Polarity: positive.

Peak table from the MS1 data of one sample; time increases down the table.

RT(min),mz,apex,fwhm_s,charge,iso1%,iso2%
4.85,855.157,6.0e1,2,1,47,-
4.85,678.097,3.6e1,3,-,-,-
4.85,827.682,2.3e1,3,-,-,-
4.85,812.689,3.3e1,2,-,-,-
4.86,793.198,4.4e1,6,-,-,-
4.86,772.621,2.6e1,4,-,-,-
4.86,797.152,2.1e1,4,-,-,-
4.86,783.163,2.0e1,5,-,-,-
4.86,843.208,9.1e0,4,-,-,-
4.87,797.677,4.2e1,4,-,-,-
4.87,1594.368,2.9e1,4,1,138,-
4.88,774.469,4.0e1,3,-,-,-
4.88,414.070,2.6e1,4,-,-,-
4.88,796.130,1.1e1,4,-,-,-
4.89,770.204,3.0e1,2,-,-,-
4.90,509.136,4.2e1,3,-,-,-
4.90,111.990,1.6e1,4,-,-,-
4.91,130.967,4.0e1,4,-,-,-
4.91,115.966,1.3e1,4,-,-,-
4.92,102.095,1.8e1,6,-,-,-
4.96,516.169,3.8e1,4,-,-,-
4.96,130.971,5.0e1,6,-,-,-
4.97,182.193,5.5e1,4,-,-,-
4.97,577.161,4.7e1,5,-,-,-
4.97,495.145,1.2e1,4,-,-,-
4.98,347.079,2.4e1,4,-,-,-
4.99,102.092,1.3e1,6,-,-,-
5.00,100.511,1.4e1,5,-,-,-
5.01,158.007,1.7e1,5,-,-,-
5.01,595.175,3.5e1,6,-,-,-
5.03,594.275,2.9e1,8,-,-,-
5.03,569.827,1.3e1,3,-,-,-
5.03,803.250,1.2e1,3,-,-,-
5.04,638.203,2.1e1,4,-,-,-
5.05,112.019,1.7e1,6,-,-,-
5.05,112.962,8.1e0,4,-,-,-
5.06,655.198,5.4e1,3,-,-,-
5.07,331.087,1.6e1,5,-,-,-
5.07,117.936,8.1e0,3,-,-,-
5.08,111.022,4.9e1,52,-,-,-
